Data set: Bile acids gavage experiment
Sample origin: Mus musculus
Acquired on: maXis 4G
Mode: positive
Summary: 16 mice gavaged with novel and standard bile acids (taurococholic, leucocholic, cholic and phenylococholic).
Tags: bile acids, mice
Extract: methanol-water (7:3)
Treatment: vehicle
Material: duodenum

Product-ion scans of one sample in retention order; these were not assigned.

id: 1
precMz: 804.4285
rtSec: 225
mzs: [86.0991,129.1036,147.0754,159.0927,169.0957,187.1071,201.1239,204.0822,213.1589,215.1372,216.1438,217.1274,221.1164,228.1326,229.1217,243.1326,244.1255,245.1136,253.1290,330.1657,334.1997,342.1984,343.1989,356.2195,358.1616,443.2487,471.2431,472.2409,556.3356,557.2671,572.2925,584.3265,585.3361,685.3792,802.4161,804.4344]
intensities: [17,14,10,13,13,13,20,9,11,31,10,10,13,10,19,37,15,12,12,14,9,26,9,17,23,17,100,14,15,12,11,30,17,9,11,33]

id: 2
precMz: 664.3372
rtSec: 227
mzs: [116.0695,129.1051,132.1006,155.0837,157.1339,186.1229,187.1423,199.1048,201.1234,205.0907,213.1619,214.1175,215.1382,217.1359,228.1356,229.1527,244.1282,245.1170,247.1053,263.1388,279.1340,285.1519,302.1479,376.1597,390.2212,403.1955,416.1970,470.2443,487.2719,515.2642,516.2680,542.2822,542.7846,661.2932,661.3640,662.3513]
intensities: [22,23,23,30,31,22,21,24,59,26,26,35,31,52,22,100,37,30,21,26,50,22,23,24,21,42,44,21,28,70,33,41,22,30,40,38]

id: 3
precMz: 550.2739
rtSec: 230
mzs: [102.0560,110.0726,116.0692,120.0817,129.1021,130.0524,131.0825,136.0751,156.0769,159.0777,173.0907,183.1471,185.1645,197.1271,201.0880,201.1230,211.1408,213.0848,215.1402,217.1335,227.0644,229.1146,229.1476,243.1066,245.0742,245.1260,254.1489,263.1377,269.1588,272.1629,279.1328,288.1202,340.1941,403.1435,429.2510,544.2725]
intensities: [31,36,29,58,96,21,90,29,88,100,29,37,39,31,23,47,20,34,21,33,35,21,27,34,33,29,19,46,25,21,36,37,34,25,33,21]

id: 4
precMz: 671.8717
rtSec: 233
mzs: [86.0966,159.0947,173.1307,183.1483,185.1288,185.1641,187.1095,189.0677,199.1095,201.1279,212.1016,213.1595,214.1181,214.1578,215.1369,221.0935,227.1020,229.1170,229.1525,243.1331,261.0908,263.1382,299.1701,300.1546,302.1465,340.1861,341.2162,343.1953,344.1938,384.2614,412.2511,413.2471,565.7949,566.3008,566.7948,669.3956]
intensities: [16,12,13,12,15,77,16,11,14,14,12,48,14,12,13,17,44,23,40,13,17,74,11,14,11,17,14,42,11,21,60,13,100,69,22,11]

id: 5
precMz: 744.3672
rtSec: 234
mzs: [86.0978,169.0997,187.1398,217.1081,229.1529,245.1152,247.1102,260.0884,260.1929,283.1728,300.1542,303.1280,318.1284,331.1175,379.2077,397.2094,402.1625,429.2025,486.2702,487.2498,510.2840,513.3173,514.2468,515.2408,516.2501,521.2248,529.2790,530.2802,553.3010,555.2921,557.2665,612.3317,614.3181,741.3841,742.4019,742.4299]
intensities: [12,12,11,10,34,12,71,12,17,40,17,11,29,15,13,14,49,18,11,16,15,11,15,25,12,27,100,25,21,14,12,11,12,26,30,28]

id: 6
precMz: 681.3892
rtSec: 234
mzs: [104.0541,120.0795,130.0470,143.1172,147.0770,159.0921,185.1277,201.1249,203.1040,207.1079,215.1099,215.1391,217.0863,217.1136,226.1184,227.1750,228.1313,229.1547,233.1577,242.1488,244.0956,260.1593,263.1406,272.1562,279.1320,300.1563,302.1630,304.1614,316.1859,379.2079,463.2543,485.2699,486.2795,535.3196,598.3580,679.3185]
intensities: [20,17,21,24,45,56,15,28,21,19,16,15,15,16,19,36,17,27,23,24,17,38,30,20,20,29,19,20,100,16,27,79,20,40,15,31]

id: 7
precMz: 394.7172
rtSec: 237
mzs: [84.0462,84.0822,86.0979,101.0743,110.0710,120.0822,129.1021,146.0930,159.0769,169.1306,171.1125,173.1288,197.1249,199.1779,201.1059,214.1552,226.1176,231.1107,242.1510,243.1527,244.1326,245.1289,248.1367,259.1770,272.1569,276.1316,279.1617,299.1673,311.2073,325.1816,330.1461,344.1958,361.2244,370.2103,386.1762,387.1707]
intensities: [18,16,43,31,24,100,27,15,19,50,23,40,35,38,40,27,28,32,52,18,19,14,16,26,22,31,18,30,22,19,18,15,24,26,17,17]

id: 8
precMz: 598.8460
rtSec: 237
mzs: [86.0986,120.0821,129.0995,136.0760,143.1197,157.1344,158.1375,159.0889,173.1253,183.1463,185.1270,201.1230,211.1422,215.1343,217.0796,223.1064,227.1785,229.1169,229.1557,242.1492,243.1528,245.1188,263.1425,300.1904,312.1913,327.2365,328.2359,355.2317,357.1920,388.2501,421.7311,422.2382,427.2108,455.2141,489.2663,568.3021]
intensities: [9,6,7,13,14,64,6,7,7,6,44,8,6,12,7,7,6,9,18,100,18,7,6,10,11,30,8,20,7,8,6,8,7,13,7,8]

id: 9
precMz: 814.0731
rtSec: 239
mzs: [120.0863,147.1201,187.1011,199.1441,203.1006,215.1390,243.1371,247.1116,272.1661,279.1308,316.1329,343.1932,344.1798,403.1966,429.2332,445.2302,446.1774,461.2325,462.2619,466.2570,480.2746,482.2531,487.3294,502.1855,538.2767,557.3115,568.2358,583.2864,631.3212,700.3593,701.3732,805.6998,811.3212,811.4901,812.4142,812.4554]
intensities: [38,30,32,26,78,61,27,26,42,35,37,27,60,28,43,25,31,74,100,37,33,37,25,32,40,27,32,24,28,36,28,26,28,97,95,52]

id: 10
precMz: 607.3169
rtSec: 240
mzs: [86.0980,110.0714,116.0727,120.0790,129.1008,136.0771,143.1185,159.0905,183.1494,185.1259,186.0872,187.1039,188.0700,199.1773,200.1368,201.1179,211.1454,215.1376,216.1325,217.1321,227.1783,229.1166,229.1530,242.1439,244.1276,245.1252,246.1354,257.1006,263.1402,279.1310,295.1360,314.2018,326.2440,405.2147,423.2056,604.3343]
intensities: [9,7,6,14,21,7,5,16,12,6,5,9,7,5,11,6,10,9,7,7,6,10,19,7,100,9,5,6,12,22,6,6,9,6,5,7]

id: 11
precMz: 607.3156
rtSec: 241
mzs: [86.0949,101.1072,102.0573,120.0826,127.0875,129.1019,130.0667,136.0732,155.0835,159.0914,183.1514,187.1460,200.1363,201.1196,203.1062,213.1202,213.1587,215.1013,215.1371,227.1718,229.1136,229.1530,242.1539,243.1319,244.0888,244.1277,245.1306,245.1880,246.1342,263.1384,279.1347,311.1658,342.2035,376.1837,473.2409,604.3428]
intensities: [7,5,5,19,6,23,8,5,14,14,8,6,7,12,6,5,6,5,8,11,8,8,7,15,8,100,13,11,6,18,13,7,6,5,5,5]

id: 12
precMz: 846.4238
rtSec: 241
mzs: [229.1530,244.1286,245.1314,357.1768,357.2143,728.3871,844.4619]
intensities: [4,100,16,5,6,5,4]

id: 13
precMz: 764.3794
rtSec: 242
mzs: [120.0821,129.1033,136.0745,157.1364,159.0880,173.1283,185.1286,187.1020,201.1250,215.1394,229.1186,229.1549,230.1161,235.1054,237.1214,247.1084,263.1064,300.1547,301.1547,326.2031,331.1771,334.1417,342.1987,344.1422,358.1664,385.2461,387.1854,413.2370,415.1776,462.2699,510.2674,528.2650,562.2518,573.2650,675.3373,764.3846]
intensities: [12,12,9,12,10,6,27,7,27,7,28,12,7,12,14,7,9,100,19,7,6,10,6,30,7,12,9,12,13,7,7,28,11,7,10,9]

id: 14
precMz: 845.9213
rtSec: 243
mzs: [187.1048,229.1539,244.1292,245.1220,357.2142,842.4471,843.4527]
intensities: [5,13,100,7,8,6,7]

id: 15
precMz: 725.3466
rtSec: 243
mzs: [86.1003,110.0731,120.0810,129.1032,136.0734,147.0771,169.0947,169.1351,171.1121,183.1508,185.0901,185.1259,187.1071,196.0611,197.1265,199.1064,201.1217,213.0878,215.1382,227.0986,229.1555,245.1308,256.1270,263.1333,266.1103,284.1234,285.1279,286.1307,296.1951,316.1447,358.1928,369.2155,383.1930,397.2074,473.2311,725.3544]
intensities: [6,13,10,11,7,7,7,5,7,6,8,5,9,6,7,7,7,20,6,8,17,8,6,8,8,100,17,5,7,5,10,9,5,23,6,5]

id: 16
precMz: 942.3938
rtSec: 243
mzs: [147.1141,187.1061,215.1351,229.1476,369.1071,388.1003,429.2280,473.1842,480.2805,481.2759,498.2856,501.1815,502.1770,557.3748,572.2173,573.2205,601.3478,611.3386,612.3347,643.2579,644.2574,645.2682,716.3546,717.3655,756.3630,774.3835,855.4272,856.4123,930.3116,938.4449,938.5023,939.4195,939.5705,940.4364,940.5488,942.4067]
intensities: [21,21,16,14,15,63,14,14,16,14,24,58,15,14,96,21,18,49,17,100,35,19,24,18,27,14,33,13,13,22,18,16,23,26,35,89]

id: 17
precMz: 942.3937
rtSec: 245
mzs: [86.0988,116.0699,187.1084,229.1555,331.1429,369.1307,388.1029,460.2539,462.2673,473.1827,497.2780,501.1808,502.1667,553.2963,557.1888,572.2229,573.2122,574.2311,611.3405,643.2550,644.2530,661.3439,716.3563,756.3563,757.3406,758.3749,855.4174,930.3027,938.4707,939.4385,939.4900,939.5390,940.0403,940.4614,940.5413,942.3989]
intensities: [8,7,16,14,8,12,19,9,10,22,8,59,19,9,10,62,13,8,15,67,18,10,8,41,16,9,41,10,14,19,16,28,8,24,26,100]

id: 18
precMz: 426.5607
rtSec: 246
mzs: [84.0446,86.0994,110.0720,116.0732,120.0796,129.1031,156.0793,158.0927,159.0894,175.1210,178.1302,184.1075,198.1259,209.0897,215.1175,223.1531,225.1705,226.1201,232.1401,235.1171,240.1332,242.1476,243.1404,251.1487,252.1515,253.1263,268.1767,297.1640,342.1247,344.1725,345.2248,356.2340,361.1953,362.1952,369.1496,379.2084]
intensities: [17,23,91,15,14,51,30,22,28,36,29,16,15,20,32,54,12,45,26,16,12,14,19,100,29,28,15,14,12,19,39,14,76,24,17,42]

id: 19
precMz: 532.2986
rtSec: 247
mzs: [110.0727,126.0230,129.1031,208.0642,223.1557,319.2452,335.2315,337.2503,345.2212,355.2615,356.2627,450.2685,458.3049,460.2524,462.2645,463.2696,464.2702,478.2625,480.2757,481.2793,482.2779,498.2859]
intensities: [5,28,5,4,4,5,5,30,5,23,4,6,5,10,81,26,5,10,100,21,6,14]

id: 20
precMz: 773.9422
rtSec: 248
mzs: [462.2639,463.2677,480.2759,481.2801,482.2762,498.2867,499.2880,516.2969,517.2995]
intensities: [29,10,100,31,8,18,6,28,7]

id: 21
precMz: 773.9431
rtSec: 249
mzs: [462.2652,463.2674,480.2754,481.2784,482.2782,498.2857,499.2888,516.2953,517.2999]
intensities: [25,8,100,30,8,18,5,19,7]

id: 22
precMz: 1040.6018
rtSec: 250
mzs: [462.2676,463.2665,480.2747,481.2813,482.2665,498.2849,499.2855,500.2877,514.2805,516.2958,517.3008,518.2967,533.3185,538.2769,539.2825,1031.5908,1032.5902,1033.5907,1034.6003]
intensities: [16,6,100,36,6,18,4,4,9,88,22,16,10,17,8,79,39,17,10]

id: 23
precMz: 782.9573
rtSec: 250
mzs: [462.2652,463.2697,480.2758,481.2797,482.2742,498.2863,499.2946,516.2981,517.3005,538.2778,539.2807]
intensities: [19,5,100,28,8,16,6,33,9,24,7]

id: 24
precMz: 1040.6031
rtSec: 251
mzs: [462.2674,480.2761,481.2784,482.2752,498.2857,499.2963,516.2970,517.3004,518.3022,533.3223,538.2831,539.2831,1031.5913,1032.5958,1033.5935,1034.6082]
intensities: [11,100,40,13,21,7,70,16,6,13,18,6,65,50,18,8]

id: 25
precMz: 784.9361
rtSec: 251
mzs: [462.2650,463.2666,480.2751,481.2782,482.2751,498.2885,499.2917,516.2974,517.2977,538.2783,539.2834]
intensities: [22,8,100,27,9,19,7,23,9,26,10]

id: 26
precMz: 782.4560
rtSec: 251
mzs: [462.2679,463.2707,480.2742,481.2781,482.2778,498.2846,499.2927,516.2974,517.2999,533.3221,538.2787,539.2825]
intensities: [17,6,100,28,9,21,6,27,10,6,24,5]

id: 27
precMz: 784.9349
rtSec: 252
mzs: [462.2650,463.2722,480.2753,481.2787,482.2758,498.2860,499.2903,516.2958,517.3021,533.3285,538.2798,539.2884]
intensities: [20,5,100,31,7,26,6,17,9,4,27,5]

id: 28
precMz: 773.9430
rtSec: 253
mzs: [462.2652,463.2694,480.2757,481.2786,482.2771,498.2856,499.2882,516.2969]
intensities: [21,6,100,29,8,23,7,9]

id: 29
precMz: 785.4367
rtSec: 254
mzs: [462.2646,463.2709,480.2758,481.2783,482.2772,498.2854,499.2883,516.2983,517.3015,533.3256,538.2797,539.2811,540.2782]
intensities: [21,8,100,43,12,23,11,18,9,9,30,11,6]

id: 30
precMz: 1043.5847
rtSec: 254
mzs: [462.2694,480.2763,481.2794,482.2769,498.2864,499.2878,516.2960,517.3009,532.3034,533.3211,538.2768,539.2813,1031.5924,1032.5902,1033.5959,1034.6187]
intensities: [5,100,25,13,34,14,41,12,7,8,33,8,89,52,29,11]

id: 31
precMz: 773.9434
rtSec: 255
mzs: [462.2656,463.2684,480.2754,481.2785,482.2749,498.2863,499.2886,516.2963]
intensities: [21,6,100,29,8,21,6,8]

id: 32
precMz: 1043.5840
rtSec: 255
mzs: [462.2689,478.2571,480.2737,481.2776,482.2697,498.2881,499.2811,516.2970,517.3013,532.2867,533.3245,534.3340,538.2801,539.2808,1031.5905,1032.5922,1033.5898,1034.5850]
intensities: [8,4,100,26,5,35,6,42,10,7,13,4,25,9,87,55,22,7]

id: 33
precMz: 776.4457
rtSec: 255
mzs: [462.2644,463.2675,480.2756,481.2791,482.2762,498.2864,499.2886,516.2980]
intensities: [21,7,100,30,9,23,7,8]

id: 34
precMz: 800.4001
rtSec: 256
mzs: [86.1006,120.0770,126.0202,134.0490,147.0750,169.1067,185.1311,187.1157,199.1825,215.1757,244.1391,247.1101,337.2514,338.2526,341.2263,342.1985,356.2835,413.2341,445.2254,462.2604,463.2676,464.2685,480.2761,481.2817,482.2713,483.2922,498.2835,499.2868,520.2627,546.2822,781.8800,791.4041]
intensities: [5,5,5,6,5,4,5,6,4,4,6,5,7,6,5,4,5,5,5,24,12,5,100,36,12,4,13,7,4,4,4,4]

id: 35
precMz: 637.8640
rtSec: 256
mzs: [123.0552,157.1362,197.1349,199.1385,199.1763,201.0892,213.1628,227.1743,229.1530,244.1611,264.1451,268.1580,286.1719,296.1595,302.1253,314.1673,326.2432,391.2386,413.2392,420.1844,425.2983,480.2833,489.3046,589.3694]
intensities: [8,4,7,6,17,8,9,42,46,6,5,5,16,32,5,100,17,4,53,5,5,8,5,4]

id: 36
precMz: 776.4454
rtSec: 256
mzs: [462.2653,463.2679,480.2756,481.2787,482.2781,498.2864,499.2905,516.2978]
intensities: [20,7,100,30,9,23,9,10]

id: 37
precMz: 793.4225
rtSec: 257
mzs: [126.0238,227.1801,229.1525,244.1330,263.1285,279.1486,312.1518,337.2033,337.2465,397.2423,436.1524,462.2658,463.2672,478.2682,480.1945,480.2765,481.2806,482.2813,496.2786,498.2837,499.2924,500.2861,514.3002,516.2906,517.2932,518.2523,518.3222,532.2991,533.3145,538.2800,539.2822,540.2884,541.2935,790.3463]
intensities: [17,5,9,4,4,5,4,5,9,4,4,33,15,4,6,100,51,11,5,33,13,8,9,13,8,4,4,7,8,45,14,9,6,5]

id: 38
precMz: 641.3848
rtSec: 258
mzs: [84.0482,86.0955,124.0283,126.0205,129.0997,136.0741,183.0801,183.1466,199.1058,199.1777,201.0877,201.1213,211.1443,213.0857,215.1362,227.1718,229.1530,230.1530,235.1478,244.1643,246.0767,255.1772,268.1632,269.1620,284.1294,286.1708,296.1592,297.1571,299.1838,300.1830,302.1374,314.1178,314.1678,315.1682,388.1718,413.2443]
intensities: [8,16,7,8,11,9,7,10,8,20,36,15,17,10,7,8,100,15,7,51,8,9,16,16,12,28,48,11,14,9,9,8,56,7,8,16]

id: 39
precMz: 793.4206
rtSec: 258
mzs: [126.0268,187.1024,213.1617,251.1009,287.1769,333.7300,337.2543,353.1781,376.1505,383.2161,431.2788,462.2596,463.2721,478.2437,480.2799,481.2783,482.2708,483.2644,496.2623,498.2890,499.2846,500.2760,512.2922,516.2973,517.3006,532.2935,533.3217,536.2696,538.2736,539.2799,549.3202,611.3724,774.9126]
intensities: [5,6,5,4,4,4,7,5,5,6,5,30,5,4,100,31,15,7,4,24,8,4,4,15,6,8,5,5,29,12,4,8,4]

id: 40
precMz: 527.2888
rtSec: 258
mzs: [110.0704,120.0795,126.0211,128.0251,130.0842,148.0041,148.0671,159.0896,171.0793,171.1113,213.1590,229.1560,244.1453,253.1962,267.1790,282.1862,284.1941,309.2570,319.2400,337.2512,342.1353,355.2628,356.2598,450.2815,460.2585,462.2658,463.2635,478.2522,479.2661,480.2799,481.2741,498.2819,500.2715,502.2488,516.2941,520.2687]
intensities: [7,9,55,9,12,16,7,9,9,26,10,17,9,10,10,7,11,8,13,29,7,28,7,10,12,53,12,21,8,100,31,15,7,17,9,21]
